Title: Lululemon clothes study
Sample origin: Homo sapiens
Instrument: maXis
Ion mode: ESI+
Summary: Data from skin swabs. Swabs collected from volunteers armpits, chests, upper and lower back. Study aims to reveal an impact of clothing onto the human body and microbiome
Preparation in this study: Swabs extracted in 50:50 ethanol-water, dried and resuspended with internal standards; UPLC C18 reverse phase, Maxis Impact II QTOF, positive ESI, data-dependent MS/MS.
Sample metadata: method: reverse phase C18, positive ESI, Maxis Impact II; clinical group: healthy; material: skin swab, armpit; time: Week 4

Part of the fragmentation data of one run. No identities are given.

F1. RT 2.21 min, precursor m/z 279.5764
124.9753 <19>; 153.0497 <24>; 165.0323 <22>; 185.0787 <35>; 195.0636 <21>;
241.9728 <22>; 259.0623 <45>; 268.0714 <100>; 271.0593 <28>; 277.0756 <58>

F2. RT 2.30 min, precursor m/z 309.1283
115.0853 <13>; 162.0199 <19>; 163.0202 <21>; 180.0613 <12>; 211.0703 <13>;
220.0587 <12>; 249.1097 <15>; 289.0845 <13>; 307.1304 <18>; 309.1316 <100>

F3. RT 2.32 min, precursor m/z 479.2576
231.1308 <19>; 251.1010 <30>; 251.1254 <100>; 252.1287 <48>; 267.1544 <21>;
281.1250 <20>; 281.1466 <20>; 305.0468 <21>; 379.9303 <20>; 409.9758 <20>

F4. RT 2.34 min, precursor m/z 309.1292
166.0599 <9>; 195.0991 <9>; 197.0791 <11>; 219.0819 <10>; 232.0584 <9>;
241.9854 <9>; 248.0734 <11>; 292.1942 <11>; 307.1162 <16>; 309.1307 <100>

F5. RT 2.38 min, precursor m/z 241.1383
99.0425 <86>; 119.0890 <70>; 123.0418 <84>; 125.0959 <86>; 139.0753 <79>;
181.0878 <79>; 195.0612 <100>; 197.1334 <77>; 207.0975 <77>; 231.0889 <72>

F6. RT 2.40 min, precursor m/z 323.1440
85.0423 <98>; 121.0901 <93>; 142.1331 <90>; 143.0487 <88>; 184.9835 <85>;
187.1076 <93>; 217.0440 <88>; 243.1362 <95>; 245.1338 <88>; 305.1132 <100>

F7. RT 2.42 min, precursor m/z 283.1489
136.0784 <38>; 165.0863 <60>; 189.0221 <40>; 201.0832 <48>; 206.0384 <36>;
219.1734 <40>; 263.0929 <44>; 265.1389 <100>; 266.1387 <39>; 267.1638 <36>

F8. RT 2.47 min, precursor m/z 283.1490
95.0522 <6>; 97.0606 <6>; 167.0905 <5>; 172.0618 <5>; 189.1280 <7>;
205.1189 <5>; 223.0940 <6>; 259.0704 <6>; 265.1395 <16>; 283.1526 <100>

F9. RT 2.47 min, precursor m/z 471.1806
115.0831 <12>; 177.0650 <16>; 181.0312 <12>; 244.0791 <13>; 255.0982 <16>;
260.0983 <13>; 262.1245 <13>; 283.1468 <17>; 339.1020 <12>; 471.1820 <100>

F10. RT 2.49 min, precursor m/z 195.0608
109.0623 <5>; 123.0857 <6>; 125.0956 <6>; 163.0021 <7>; 167.1161 <5>;
175.9732 <5>; 176.9803 <8>; 177.0907 <7>; 179.1123 <7>; 195.0630 <100>

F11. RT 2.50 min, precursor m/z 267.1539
99.0482 <15>; 108.9230 <16>; 173.0950 <21>; 181.0873 <17>; 189.0902 <15>;
191.9986 <15>; 200.1153 <14>; 203.0786 <17>; 249.1082 <34>; 267.1554 <100>

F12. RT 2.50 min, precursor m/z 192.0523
113.0645 <32>; 115.0231 <58>; 119.0018 <41>; 133.0909 <33>; 139.0045 <47>;
166.1239 <34>; 168.0803 <49>; 174.9734 <32>; 175.0788 <41>; 185.0590 <100>

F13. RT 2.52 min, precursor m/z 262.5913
97.9653 <31>; 110.0339 <29>; 146.0320 <29>; 193.0816 <51>; 199.1085 <27>;
208.1132 <34>; 217.1219 <40>; 237.0237 <31>; 242.0802 <27>; 251.0834 <100>

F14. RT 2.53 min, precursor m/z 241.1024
97.0980 <18>; 106.0760 <18>; 167.0315 <16>; 175.1214 <22>; 180.0628 <19>;
207.1406 <23>; 225.1604 <21>; 231.1282 <20>; 237.0421 <18>; 241.1053 <100>

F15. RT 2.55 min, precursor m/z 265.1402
85.0682 <25>; 133.0638 <26>; 173.0903 <25>; 186.1204 <27>; 207.0615 <27>;
209.1143 <37>; 225.1188 <32>; 245.1092 <27>; 261.1071 <27>; 265.1391 <100>

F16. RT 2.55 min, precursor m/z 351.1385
101.0564 <19>; 167.0651 <24>; 244.0659 <25>; 248.0927 <25>; 250.0885 <23>;
289.1220 <33>; 339.0734 <23>; 341.0638 <22>; 348.0020 <19>; 351.1427 <100>

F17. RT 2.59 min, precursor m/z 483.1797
114.0964 <6>; 137.0593 <11>; 138.0627 <7>; 163.0357 <5>; 184.0695 <6>;
264.9669 <5>; 275.1206 <5>; 279.1127 <7>; 425.2211 <6>; 483.1859 <100>

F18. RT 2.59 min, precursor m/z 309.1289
145.0543 <8>; 154.1287 <7>; 211.0658 <7>; 214.0825 <9>; 245.0158 <11>;
284.1323 <7>; 286.0355 <12>; 293.1556 <11>; 307.1137 <11>; 309.1324 <100>

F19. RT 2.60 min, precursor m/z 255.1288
83.0834 <22>; 101.0725 <23>; 129.0673 <23>; 130.0510 <30>; 171.0632 <24>;
179.0383 <22>; 195.0980 <100>; 213.0523 <23>; 233.0216 <25>; 255.1292 <48>

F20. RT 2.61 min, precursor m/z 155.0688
81.0753 <25>; 82.0753 <24>; 85.0314 <18>; 85.0647 <22>; 95.0524 <20>;
97.9910 <53>; 109.0647 <28>; 113.0521 <17>; 127.0760 <100>; 155.0677 <50>

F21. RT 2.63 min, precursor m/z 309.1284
100.0996 <10>; 185.0917 <10>; 197.0762 <14>; 208.0555 <11>; 210.0394 <11>;
217.0996 <10>; 252.1234 <11>; 291.1329 <12>; 307.1576 <13>; 309.1293 <100>

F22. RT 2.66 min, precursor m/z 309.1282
95.0872 <11>; 155.0396 <10>; 169.0553 <18>; 194.0796 <11>; 211.1000 <13>;
270.0442 <13>; 294.1288 <14>; 307.1306 <12>; 307.1803 <12>; 309.1302 <100>

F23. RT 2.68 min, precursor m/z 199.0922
95.0463 <8>; 95.0852 <7>; 100.0477 <7>; 109.0686 <8>; 111.0702 <5>;
125.0355 <7>; 156.1597 <8>; 165.0885 <7>; 180.1092 <11>; 199.0941 <100>

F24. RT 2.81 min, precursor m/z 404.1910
111.0800 <100>; 113.0730 <16>; 129.0661 <71>; 147.0780 <17>; 246.0931 <20>;
257.1491 <52>; 269.1152 <33>; 287.1270 <42>; 288.1375 <21>; 337.1387 <17>

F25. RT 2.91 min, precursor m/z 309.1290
110.0694 <15>; 134.9979 <13>; 162.0225 <33>; 189.1234 <13>; 220.1947 <15>;
237.0298 <16>; 272.1362 <13>; 295.1771 <14>; 307.1471 <49>; 309.1307 <100>

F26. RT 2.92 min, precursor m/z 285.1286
99.0454 <17>; 162.0223 <20>; 181.0498 <23>; 197.0874 <22>; 217.1172 <15>;
227.1698 <17>; 233.0879 <16>; 251.1302 <17>; 262.9247 <16>; 285.1288 <100>

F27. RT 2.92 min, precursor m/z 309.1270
116.0186 <65>; 209.1399 <55>; 211.0711 <63>; 237.1063 <57>; 249.1127 <65>;
251.1284 <82>; 252.9970 <59>; 265.1511 <76>; 291.1398 <100>; 307.1473 <57>

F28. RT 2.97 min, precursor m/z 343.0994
133.0629 <47>; 135.0787 <24>; 137.0605 <100>; 151.0809 <20>; 163.0743 <69>;
171.0808 <17>; 171.1068 <25>; 181.0507 <74>; 295.1331 <42>; 327.1610 <56>

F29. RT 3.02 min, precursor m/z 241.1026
85.0295 <15>; 123.0771 <12>; 135.0812 <11>; 179.1126 <13>; 210.0597 <15>;
211.0741 <11>; 223.1299 <14>; 225.1484 <12>; 227.0529 <12>; 241.1045 <100>

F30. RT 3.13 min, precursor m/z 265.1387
163.0760 <4>; 167.1049 <4>; 183.0626 <5>; 196.0487 <4>; 207.1373 <4>;
209.1144 <8>; 229.1238 <4>; 245.0963 <4>; 249.1450 <6>; 265.1407 <100>

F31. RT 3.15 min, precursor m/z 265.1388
107.0874 <8>; 129.0579 <9>; 167.1060 <13>; 180.9214 <8>; 209.1153 <11>;
236.0923 <9>; 239.1344 <8>; 248.1411 <9>; 249.1485 <18>; 265.1404 <100>

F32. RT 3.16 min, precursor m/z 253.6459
95.0833 <86>; 121.0309 <83>; 135.1159 <83>; 159.1228 <97>; 162.0210 <86>;
163.1141 <100>; 175.0263 <83>; 209.0679 <83>; 230.0966 <86>; 243.0894 <91>

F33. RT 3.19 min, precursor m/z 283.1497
91.0604 <15>; 147.0828 <16>; 149.0918 <14>; 225.1689 <17>; 247.1330 <25>;
248.1201 <17>; 249.1808 <18>; 258.1190 <14>; 265.1378 <22>; 283.1534 <100>

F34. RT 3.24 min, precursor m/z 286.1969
75.0138 <9>; 113.0598 <20>; 129.0173 <10>; 143.1035 <14>; 184.1688 <100>;
185.1727 <31>; 188.0760 <11>; 197.0093 <11>; 211.0986 <9>; 266.0764 <9>

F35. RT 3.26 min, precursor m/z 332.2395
105.0335 <18>; 139.1079 <11>; 140.0679 <13>; 149.0601 <24>; 153.1269 <23>;
163.0344 <14>; 163.0708 <12>; 230.0741 <23>; 309.0563 <13>; 332.2409 <100>

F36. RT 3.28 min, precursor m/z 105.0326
95.0540 <11>; 105.0329 <100>

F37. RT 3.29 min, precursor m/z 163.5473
105.0327 <100>; 106.0367 <19>; 123.0789 <10>; 144.9910 <20>; 145.0176 <12>;
152.0582 <29>; 160.9893 <9>

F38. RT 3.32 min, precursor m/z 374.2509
84.0535 <9>; 97.0685 <8>; 171.1376 <12>; 184.0717 <9>; 201.0040 <8>;
258.0873 <8>; 281.1085 <8>; 346.0981 <9>; 372.1299 <9>; 374.2543 <100>

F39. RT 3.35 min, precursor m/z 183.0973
85.0627 <21>; 85.0994 <18>; 97.9713 <19>; 107.0835 <20>; 137.0490 <22>;
137.1259 <17>; 146.9697 <21>; 155.0770 <19>; 165.0916 <18>; 183.0984 <100>

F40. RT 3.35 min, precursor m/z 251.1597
107.0835 <9>; 160.0716 <8>; 170.0358 <12>; 175.1215 <8>; 197.0263 <9>;
201.9287 <11>; 209.1172 <8>; 234.9540 <8>; 242.1240 <10>; 251.1614 <100>

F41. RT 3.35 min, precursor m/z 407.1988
160.9850 <16>; 165.0736 <16>; 203.1303 <13>; 207.1033 <14>; 223.0588 <15>;
248.0738 <13>; 389.2298 <16>; 398.1281 <17>; 405.1904 <35>; 407.2025 <100>

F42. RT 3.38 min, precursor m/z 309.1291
121.0990 <10>; 123.0816 <8>; 172.0882 <8>; 220.9876 <11>; 228.1106 <9>;
251.1667 <9>; 267.1366 <9>; 291.1689 <8>; 307.1535 <9>; 309.1322 <100>

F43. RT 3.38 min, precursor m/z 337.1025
157.0823 <25>; 165.0685 <27>; 193.0907 <27>; 215.0947 <25>; 234.0927 <30>;
283.0958 <29>; 311.1244 <27>; 326.1028 <27>; 335.1813 <100>; 337.1070 <74>

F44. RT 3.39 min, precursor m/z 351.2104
129.0647 <5>; 133.0864 <9>; 181.0840 <6>; 235.1385 <5>; 238.1438 <5>;
289.1756 <5>; 291.1619 <6>; 333.0453 <5>; 349.1726 <6>; 351.2142 <100>

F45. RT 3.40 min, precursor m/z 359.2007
85.0312 <21>; 127.0724 <14>; 163.0757 <14>; 195.0601 <20>; 239.1344 <19>;
299.1866 <14>; 309.1964 <15>; 352.1895 <17>; 356.9556 <14>; 359.2039 <100>

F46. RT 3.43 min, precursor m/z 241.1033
95.0871 <16>; 113.0645 <15>; 127.0386 <19>; 150.0660 <20>; 163.1114 <19>;
199.0238 <19>; 205.1214 <15>; 207.1027 <18>; 225.1459 <17>; 241.1048 <100>

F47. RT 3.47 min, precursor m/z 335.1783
137.0600 <62>; 187.1125 <59>; 197.1512 <62>; 239.0630 <59>; 249.0837 <76>;
253.1388 <62>; 318.2216 <59>; 322.6563 <59>; 326.0995 <76>; 335.1825 <100>

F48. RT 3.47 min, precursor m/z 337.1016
113.0601 <24>; 115.1127 <23>; 176.0892 <22>; 293.1302 <29>; 313.1794 <25>;
318.1577 <25>; 319.1864 <25>; 335.1501 <24>; 335.1827 <35>; 337.1052 <100>

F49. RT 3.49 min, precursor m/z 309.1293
99.0440 <11>; 155.1134 <13>; 156.0706 <13>; 165.1111 <11>; 173.0972 <12>;
273.1841 <15>; 289.1882 <12>; 292.0808 <14>; 307.1491 <15>; 309.1313 <100>

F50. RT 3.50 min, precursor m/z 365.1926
123.1186 <27>; 127.0518 <27>; 139.1122 <22>; 194.0816 <23>; 225.0727 <27>;
231.0938 <23>; 247.1293 <23>; 309.0309 <24>; 363.1393 <29>; 365.1933 <100>

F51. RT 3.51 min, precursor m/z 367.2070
101.0541 <14>; 151.0378 <14>; 153.0577 <14>; 175.1340 <13>; 299.0430 <16>;
328.1241 <14>; 349.0864 <14>; 349.1971 <26>; 365.2002 <29>; 367.2088 <100>

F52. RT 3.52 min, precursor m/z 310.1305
81.0660 <30>; 91.0631 <32>; 151.0727 <34>; 155.1186 <33>; 193.1177 <36>;
211.1343 <30>; 216.1847 <37>; 267.1617 <32>; 273.1866 <36>; 310.1337 <100>

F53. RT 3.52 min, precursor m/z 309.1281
99.0442 <10>; 99.0660 <12>; 125.0955 <20>; 159.1175 <12>; 163.1012 <12>;
193.1703 <10>; 197.1318 <11>; 259.1085 <12>; 307.1469 <10>; 309.1321 <100>

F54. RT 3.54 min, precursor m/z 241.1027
107.0854 <17>; 109.0292 <17>; 113.9366 <14>; 137.0954 <21>; 143.1058 <17>;
190.0941 <14>; 197.1210 <14>; 225.0980 <14>; 229.0889 <19>; 241.1041 <100>

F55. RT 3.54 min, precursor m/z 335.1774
104.1059 <21>; 156.0679 <25>; 166.0548 <25>; 257.1061 <20>; 258.0746 <24>;
261.1035 <21>; 262.0794 <20>; 333.1146 <22>; 333.1691 <22>; 335.1815 <100>

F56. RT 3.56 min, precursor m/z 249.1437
125.0956 <18>; 133.1047 <9>; 137.0952 <13>; 155.0146 <10>; 157.1043 <11>;
162.1438 <9>; 193.1012 <8>; 210.1171 <8>; 240.0991 <14>; 249.1461 <100>

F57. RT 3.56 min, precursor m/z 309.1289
109.0991 <17>; 127.0746 <17>; 155.0468 <12>; 179.0468 <12>; 195.1016 <19>;
286.0700 <16>; 291.1633 <13>; 293.2126 <13>; 307.1628 <14>; 309.1306 <100>

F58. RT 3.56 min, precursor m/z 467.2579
163.0733 <15>; 163.1114 <17>; 219.1081 <16>; 287.0897 <15>; 295.0637 <22>;
351.1816 <16>; 407.2262 <15>; 449.2508 <15>; 465.2430 <24>; 467.2630 <100>

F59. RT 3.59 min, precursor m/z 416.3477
107.0490 <41>; 213.1008 <32>; 227.0943 <37>; 244.1739 <42>; 295.1525 <34>;
317.1119 <64>; 326.2006 <33>; 330.1048 <41>; 330.1329 <35>; 416.3538 <100>

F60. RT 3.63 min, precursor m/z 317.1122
107.0476 <38>; 127.0791 <31>; 130.0734 <39>; 189.0026 <46>; 231.0175 <50>;
251.0937 <37>; 291.0369 <54>; 295.0707 <33>; 299.1996 <54>; 317.1116 <100>

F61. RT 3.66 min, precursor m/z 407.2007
189.1124 <22>; 219.1055 <22>; 235.0928 <20>; 251.1237 <96>; 258.0522 <17>;
269.1025 <17>; 293.1414 <35>; 314.1715 <21>; 405.2469 <58>; 407.2031 <100>

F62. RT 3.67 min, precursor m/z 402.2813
85.0267 <6>; 107.0856 <3>; 111.1060 <2>; 144.0977 <2>; 145.0495 <4>;
163.1467 <5>; 383.1544 <2>; 383.2588 <2>; 400.2685 <12>; 402.2855 <100>

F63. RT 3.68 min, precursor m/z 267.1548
109.0708 <100>; 161.0429 <86>; 169.0942 <75>; 185.0214 <86>; 195.0658 <81>;
205.1303 <83>; 231.1704 <83>; 244.1589 <81>; 246.0545 <94>; 260.0973 <100>

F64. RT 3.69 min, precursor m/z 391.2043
101.0623 <16>; 203.0953 <31>; 245.1122 <18>; 251.1222 <19>; 305.0784 <18>;
371.1396 <18>; 372.1800 <16>; 389.1350 <19>; 389.2513 <55>; 391.2064 <100>

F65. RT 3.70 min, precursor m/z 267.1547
97.0686 <25>; 99.0445 <24>; 144.0652 <26>; 162.0250 <22>; 175.1082 <36>;
179.1047 <21>; 216.1502 <25>; 217.1087 <24>; 245.0997 <22>; 267.1555 <100>

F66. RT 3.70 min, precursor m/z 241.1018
109.0640 <18>; 129.0241 <22>; 138.9860 <18>; 191.1473 <19>; 205.0078 <18>;
206.9800 <23>; 208.1075 <22>; 209.1660 <26>; 232.1011 <17>; 241.1056 <100>

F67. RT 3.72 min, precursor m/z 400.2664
85.0287 <3>; 99.0811 <5>; 145.0506 <3>; 151.1442 <2>; 197.1543 <6>;
198.1585 <3>; 265.1449 <2>; 276.0963 <2>; 349.1991 <3>; 400.2690 <100>

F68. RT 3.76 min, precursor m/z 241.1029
83.0867 <16>; 125.0978 <18>; 138.0435 <21>; 157.0494 <17>; 181.0606 <20>;
196.0318 <17>; 220.0997 <17>; 221.1143 <20>; 229.0946 <19>; 241.1056 <100>

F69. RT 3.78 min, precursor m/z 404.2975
85.0275 <5>; 95.0862 <5>; 107.0842 <5>; 145.0490 <9>; 189.1696 <5>;
234.0981 <6>; 242.0532 <5>; 285.0517 <5>; 311.2269 <6>; 404.2976 <100>

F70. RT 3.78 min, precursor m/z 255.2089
121.1008 <19>; 133.1028 <14>; 139.0725 <16>; 147.1152 <26>; 147.1455 <15>;
159.1177 <14>; 198.1425 <15>; 199.1435 <15>; 211.1383 <14>; 255.2100 <100>

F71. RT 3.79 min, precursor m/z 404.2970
99.0800 <8>; 111.0492 <8>; 144.0052 <9>; 145.0526 <8>; 217.1502 <8>;
223.1683 <10>; 352.1108 <9>; 367.2476 <8>; 402.2873 <14>; 404.2982 <100>

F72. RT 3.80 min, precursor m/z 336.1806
109.0645 <90>; 180.1159 <73>; 220.0850 <75>; 230.1055 <73>; 250.1540 <73>;
255.0185 <100>; 260.0199 <80>; 289.1043 <85>; 289.1314 <90>; 319.1466 <73>

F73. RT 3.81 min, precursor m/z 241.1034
95.0852 <19>; 127.1083 <14>; 133.1048 <13>; 151.0557 <20>; 151.1145 <16>;
173.0034 <14>; 207.1425 <13>; 222.0752 <17>; 226.0873 <14>; 241.1018 <100>

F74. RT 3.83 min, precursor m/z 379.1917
157.1009 <44>; 176.1559 <26>; 187.1513 <24>; 251.2075 <20>; 255.1431 <20>;
281.2288 <61>; 284.1554 <21>; 292.9268 <19>; 321.1723 <20>; 379.1952 <100>

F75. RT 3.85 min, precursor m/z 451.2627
97.0293 <16>; 162.1290 <17>; 252.1550 <17>; 265.1417 <20>; 289.0914 <17>;
338.1277 <22>; 351.1761 <17>; 449.1850 <17>; 449.2509 <39>; 451.2640 <100>

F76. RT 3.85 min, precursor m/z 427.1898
143.1155 <24>; 205.1304 <26>; 209.0807 <22>; 231.0828 <25>; 348.1876 <22>;
410.1701 <22>; 411.1750 <24>; 419.2299 <26>; 425.2161 <88>; 427.1943 <100>

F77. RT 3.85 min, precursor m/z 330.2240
99.0795 <52>; 104.1074 <93>; 105.0040 <35>; 107.0793 <30>; 111.1229 <27>;
129.0636 <27>; 136.0900 <28>; 184.0761 <100>; 279.0658 <27>; 299.0803 <31>

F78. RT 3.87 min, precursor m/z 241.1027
133.0978 <16>; 167.0800 <17>; 181.0873 <18>; 181.1060 <18>; 193.0209 <17>;
205.0842 <17>; 223.1354 <18>; 230.0993 <20>; 231.0882 <18>; 241.1059 <100>

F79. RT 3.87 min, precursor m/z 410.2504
95.0890 <21>; 111.0848 <31>; 125.1000 <21>; 135.1157 <20>; 141.0641 <20>;
143.1056 <30>; 183.0905 <19>; 183.1378 <23>; 231.1447 <20>; 410.2513 <100>

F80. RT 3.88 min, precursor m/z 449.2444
104.0366 <62>; 123.0459 <64>; 233.0764 <62>; 249.1437 <74>; 251.1588 <81>;
289.2023 <76>; 291.0850 <69>; 431.2261 <100>; 447.1984 <86>; 447.2358 <79>

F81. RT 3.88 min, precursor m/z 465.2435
135.1157 <57>; 203.1296 <54>; 217.0876 <64>; 225.1240 <54>; 239.1227 <89>;
251.1230 <100>; 371.1849 <69>; 385.2626 <74>; 431.2693 <57>; 463.6546 <54>

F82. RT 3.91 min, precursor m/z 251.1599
95.0791 <5>; 99.0837 <4>; 127.1034 <4>; 143.1052 <5>; 151.1116 <4>;
165.0599 <4>; 195.0983 <6>; 231.0271 <7>; 233.1578 <5>; 251.1610 <100>

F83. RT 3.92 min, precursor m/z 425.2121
83.0484 <23>; 125.0919 <23>; 223.1289 <34>; 268.1385 <24>; 363.1136 <29>;
390.1987 <31>; 403.1843 <24>; 423.1996 <39>; 423.2327 <35>; 425.2119 <100>

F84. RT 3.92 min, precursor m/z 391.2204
111.0803 <62>; 135.0390 <53>; 213.1147 <51>; 231.1215 <58>; 262.0992 <60>;
338.2065 <47>; 355.2163 <74>; 373.2196 <100>; 374.2292 <45>; 389.2055 <81>

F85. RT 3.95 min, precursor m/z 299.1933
84.0461 <20>; 105.0384 <24>; 130.0483 <26>; 137.0952 <28>; 151.1144 <23>;
157.1118 <30>; 186.0926 <25>; 203.1240 <28>; 251.1691 <21>; 299.1920 <100>

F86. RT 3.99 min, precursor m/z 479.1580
190.9509 <23>; 271.2056 <62>; 327.1631 <29>; 407.1182 <32>; 425.1328 <36>;
443.1424 <92>; 444.1441 <36>; 461.1551 <89>; 462.1558 <47>; 479.1638 <100>

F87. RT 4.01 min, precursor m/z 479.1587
163.0740 <29>; 271.2030 <35>; 327.1640 <29>; 363.1857 <21>; 407.1216 <30>;
425.1320 <34>; 443.1415 <100>; 444.1490 <46>; 461.1531 <40>; 479.1638 <77>

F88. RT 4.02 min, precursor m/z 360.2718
85.0296 <22>; 133.0982 <18>; 143.1084 <22>; 163.0763 <20>; 172.0961 <22>;
179.0462 <20>; 181.1602 <22>; 211.1033 <22>; 275.2136 <19>; 360.2741 <100>

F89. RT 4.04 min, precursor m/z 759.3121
175.1371 <20>; 253.1907 <38>; 271.2010 <32>; 293.1877 <100>; 311.2006 <58>;
312.2034 <28>; 347.2292 <21>; 563.3886 <42>; 661.3463 <32>; 745.4495 <20>

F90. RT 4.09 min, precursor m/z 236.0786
81.0824 <11>; 113.0613 <11>; 155.0685 <23>; 167.0007 <16>; 181.0610 <12>;
183.0305 <14>; 190.0531 <14>; 209.0480 <12>; 229.0921 <14>; 236.0822 <100>

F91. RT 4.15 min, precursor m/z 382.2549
85.0368 <100>; 99.0793 <52>; 119.0889 <55>; 137.1327 <54>; 167.1061 <60>;
206.1555 <54>; 291.2419 <54>; 295.0984 <52>; 323.1789 <72>; 331.1548 <61>

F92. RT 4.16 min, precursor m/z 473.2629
102.0902 <31>; 128.1208 <25>; 179.0494 <24>; 253.1935 <23>; 261.1139 <26>;
277.2205 <21>; 295.2313 <22>; 370.2462 <25>; 471.2685 <21>; 473.2675 <100>

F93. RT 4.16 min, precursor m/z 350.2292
133.0966 <76>; 135.0789 <78>; 159.1202 <76>; 161.1306 <100>; 165.0606 <95>;
171.0863 <78>; 175.1212 <80>; 177.0536 <73>; 237.1217 <80>; 241.1931 <76>

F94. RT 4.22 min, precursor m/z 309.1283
99.0879 <23>; 201.1394 <24>; 209.0591 <26>; 249.0842 <20>; 275.1861 <26>;
277.1059 <25>; 291.1871 <25>; 293.2092 <22>; 307.1906 <22>; 309.1287 <100>

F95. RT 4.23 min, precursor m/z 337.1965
108.0892 <14>; 113.0582 <15>; 121.1009 <14>; 127.0768 <14>; 161.0957 <14>;
167.0673 <22>; 167.0879 <18>; 176.0684 <15>; 308.1257 <13>; 337.1994 <100>

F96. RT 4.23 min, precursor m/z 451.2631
152.0904 <32>; 157.1268 <24>; 183.1029 <47>; 235.0956 <25>; 318.1228 <32>;
335.1783 <31>; 342.1266 <26>; 444.7355 <27>; 449.2480 <100>; 451.2633 <81>

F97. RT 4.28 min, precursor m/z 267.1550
109.1167 <13>; 125.1181 <10>; 157.1022 <11>; 179.1074 <10>; 191.1116 <10>;
209.1200 <11>; 249.0659 <12>; 250.1797 <10>; 251.2266 <15>; 267.1560 <100>

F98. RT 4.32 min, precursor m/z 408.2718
113.1006 <28>; 121.0856 <33>; 179.0682 <29>; 203.1384 <27>; 233.1128 <28>;
251.1283 <28>; 263.0538 <37>; 375.1477 <29>; 406.2099 <39>; 408.2673 <100>

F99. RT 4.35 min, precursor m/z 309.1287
99.0464 <16>; 173.1267 <19>; 209.1199 <16>; 229.1040 <28>; 252.0920 <23>;
265.1026 <20>; 281.1404 <17>; 289.1793 <16>; 294.1857 <16>; 309.1321 <100>

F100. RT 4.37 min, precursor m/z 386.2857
99.0325 <10>; 109.0688 <9>; 129.1372 <11>; 144.1058 <10>; 157.0471 <11>;
163.1549 <9>; 223.1656 <11>; 282.0878 <9>; 384.2713 <16>; 386.2910 <100>

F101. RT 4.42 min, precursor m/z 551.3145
131.0841 <69>; 163.0661 <65>; 184.0721 <98>; 184.1207 <81>; 191.1089 <77>;
221.1505 <63>; 292.2219 <100>; 359.1458 <79>; 549.2984 <71>; 549.3514 <71>

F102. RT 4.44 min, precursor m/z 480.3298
199.0779 <11>; 223.1452 <11>; 235.0947 <13>; 246.0643 <14>; 249.1101 <23>;
253.1116 <13>; 367.1992 <14>; 427.1316 <11>; 445.2662 <17>; 480.3332 <100>

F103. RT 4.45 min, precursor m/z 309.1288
113.0606 <10>; 127.0728 <9>; 179.0970 <9>; 182.0621 <10>; 203.0680 <11>;
204.0938 <10>; 247.1308 <9>; 299.1358 <10>; 306.6916 <10>; 309.1310 <100>

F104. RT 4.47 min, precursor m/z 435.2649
114.1005 <22>; 211.1350 <23>; 216.1825 <33>; 241.1500 <22>; 365.1030 <20>;
419.7113 <19>; 425.1838 <18>; 433.2096 <22>; 433.2587 <28>; 435.2705 <100>

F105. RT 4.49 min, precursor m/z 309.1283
109.1015 <15>; 113.0900 <14>; 123.0814 <12>; 165.0656 <11>; 195.1129 <12>;
253.1458 <12>; 279.1619 <14>; 293.1743 <14>; 293.2080 <16>; 309.1302 <100>

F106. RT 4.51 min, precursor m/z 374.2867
85.0247 <11>; 101.0140 <11>; 103.0578 <10>; 109.0664 <10>; 153.1653 <10>;
217.0552 <10>; 262.1175 <13>; 297.1950 <10>; 354.0937 <11>; 374.2872 <100>

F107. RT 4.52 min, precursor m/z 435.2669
175.1234 <9>; 214.1010 <11>; 237.1149 <10>; 265.0965 <18>; 295.1660 <11>;
301.0836 <10>; 432.8586 <11>; 433.2221 <12>; 433.2586 <15>; 435.2703 <100>

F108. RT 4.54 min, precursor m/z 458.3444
85.0258 <28>; 99.0782 <35>; 170.0460 <28>; 181.0689 <31>; 224.1246 <28>;
227.1550 <34>; 286.0148 <28>; 335.6785 <34>; 337.3370 <32>; 458.3507 <100>

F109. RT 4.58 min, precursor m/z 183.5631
124.9914 <78>; 143.0013 <100>; 144.0032 <39>; 145.0161 <48>; 163.0559 <32>;
172.0587 <71>; 173.0539 <34>; 179.0231 <75>; 181.0657 <88>; 182.0619 <38>

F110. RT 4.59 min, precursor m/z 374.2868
145.0485 <17>; 173.0562 <6>; 195.1773 <12>; 204.1249 <6>; 235.0535 <6>;
267.1203 <6>; 290.0437 <6>; 297.2027 <10>; 372.2445 <7>; 374.2896 <100>

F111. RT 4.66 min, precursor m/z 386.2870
123.0790 <9>; 173.1369 <10>; 183.1721 <9>; 189.1641 <19>; 240.2288 <10>;
240.2898 <10>; 263.1440 <10>; 303.1538 <10>; 358.0924 <10>; 386.2891 <100>

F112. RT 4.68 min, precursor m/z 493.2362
131.0698 <18>; 176.0945 <22>; 201.1700 <22>; 249.1122 <37>; 261.1284 <22>;
361.0828 <20>; 408.1744 <21>; 475.2972 <22>; 491.2661 <26>; 493.2408 <100>

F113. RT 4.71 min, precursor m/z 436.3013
91.0493 <17>; 145.1185 <15>; 177.1295 <16>; 203.1012 <14>; 209.0848 <15>;
246.1164 <14>; 265.1312 <14>; 322.1346 <15>; 355.1064 <15>; 436.3058 <100>

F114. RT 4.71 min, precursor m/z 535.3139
184.0721 <38>; 335.1858 <23>; 379.2974 <23>; 419.2367 <37>; 433.2554 <27>;
461.2488 <26>; 518.3299 <41>; 533.2740 <27>; 533.3138 <34>; 535.3208 <100>

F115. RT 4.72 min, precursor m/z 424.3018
99.0761 <8>; 105.0712 <8>; 109.1020 <11>; 111.0808 <8>; 171.1175 <10>;
189.1629 <10>; 194.1267 <9>; 218.0572 <8>; 257.1165 <10>; 424.3031 <100>

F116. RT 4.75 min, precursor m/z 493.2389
232.8872 <12>; 245.0775 <11>; 249.1046 <15>; 251.1205 <12>; 270.1357 <9>;
291.1431 <9>; 328.1333 <10>; 341.1513 <13>; 491.2584 <18>; 493.2376 <100>

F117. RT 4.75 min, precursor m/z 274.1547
90.9484 <53>; 133.0634 <88>; 149.9881 <66>; 160.9897 <50>; 175.1421 <50>;
217.1582 <50>; 238.1169 <52>; 245.1385 <56>; 263.1410 <100>; 265.1412 <62>

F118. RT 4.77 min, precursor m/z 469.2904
133.0659 <38>; 215.1776 <37>; 325.0587 <36>; 339.2635 <35>; 408.2549 <40>;
414.2981 <100>; 415.1215 <38>; 415.3041 <41>; 432.3030 <37>; 467.2699 <41>
